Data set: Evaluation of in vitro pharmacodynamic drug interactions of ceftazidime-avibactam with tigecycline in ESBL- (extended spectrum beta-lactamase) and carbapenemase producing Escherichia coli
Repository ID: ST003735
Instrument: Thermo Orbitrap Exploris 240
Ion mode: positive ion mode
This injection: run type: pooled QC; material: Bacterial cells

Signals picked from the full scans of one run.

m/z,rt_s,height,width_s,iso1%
132.065,311,7.8e5,98,-
646.391,312,1.5e6,8,44
440.250,312,1.1e6,16,-
458.228,312,9.8e5,8,-
708.428,312,6.9e5,20,49
577.370,312,5.5e5,10,25
90.055,313,2.9e6,37,-
276.160,313,1.1e6,7,-
579.299,313,6.9e5,10,37
316.186,313,5.4e5,15,-
240.145,314,2.4e6,8,17
259.144,314,1.7e6,8,-
265.112,314,9.8e5,12,25
321.155,314,7.3e5,24,-
117.102,314,6.8e5,11,-
595.326,315,6.4e6,7,35
118.086,315,4.3e6,8,-
686.422,315,2.5e6,8,41
69.070,315,2.5e6,7,-
449.216,315,2.1e6,20,29
635.376,315,1.5e6,7,25
181.097,315,9.9e5,10,-
649.391,315,9.8e5,9,34
625.337,315,9.8e5,8,27
277.168,315,9.7e5,9,-
593.365,316,3.8e6,9,29
358.119,316,3.6e6,7,14
245.132,316,2.1e6,9,13
342.145,316,2.0e6,9,18
548.311,316,1.3e6,11,37
256.097,316,1.0e6,9,-
433.242,316,7.3e5,20,-
639.319,316,7.3e5,8,55
277.085,316,7.2e5,22,-
679.368,316,5.6e5,6,-
217.137,317,2.4e6,9,12
525.302,317,1.8e6,19,30
534.295,317,1.4e6,8,29
366.202,317,1.1e6,24,-
545.311,317,6.2e5,9,-
588.360,317,5.6e5,18,-
481.265,318,4.0e6,8,27
547.327,318,1.9e6,7,25
84.081,318,1.3e6,11,-
70.065,319,3.1e6,6,-
637.358,319,1.1e6,8,23
69.070,320,3.4e6,5,-
664.401,320,6.2e5,13,-
382.245,320,3.5e6,16,22
144.102,320,1.7e6,14,-
304.299,320,1.6e6,66,-
293.113,320,9.7e5,8,-
562.289,320,5.9e5,14,-
213.123,321,3.2e6,18,-
638.423,321,2.4e6,12,-
227.139,321,1.6e6,26,14
171.149,321,9.1e5,10,-
356.218,321,7.0e5,14,-
424.208,322,1.5e6,8,20
218.151,322,8.6e5,8,-
625.391,322,8.0e5,13,44
618.323,322,5.4e5,10,-
92.110,323,3.2e6,10,-
601.391,323,1.2e6,9,52
197.128,323,1.1e6,23,-
412.184,323,9.9e5,13,-
72.079,323,8.2e5,18,-
610.307,323,6.3e5,8,54
257.161,324,1.0e6,9,-
228.162,324,8.7e5,17,-
212.147,324,6.3e5,7,-
115.086,325,2.0e6,12,-
639.426,325,8.9e5,10,24
691.423,326,1.1e6,12,41
319.199,326,9.4e5,10,-
228.418,326,7.3e5,4,-
69.070,327,6.4e6,5,7
479.297,327,5.7e6,15,28
120.081,327,5.5e6,4,-
211.144,327,5.3e6,10,-
546.349,327,3.6e6,14,26
70.065,327,3.4e6,12,-
178.086,327,2.5e6,15,-
182.092,327,1.4e6,10,-
229.167,327,1.3e6,9,20
300.191,327,1.2e6,15,21
577.337,327,1.0e6,10,35
350.147,327,8.6e5,9,-
169.133,327,7.4e5,10,-
657.378,328,5.8e6,7,26
92.110,328,4.1e6,8,-
673.352,328,3.0e6,7,32
209.103,328,2.9e6,24,13
453.210,328,2.9e6,8,-
173.128,328,2.8e6,11,-
629.386,328,2.0e6,8,36
297.155,328,6.3e5,15,-
114.091,328,5.8e5,7,-
642.418,328,5.5e5,7,-
69.070,329,6.4e6,12,-
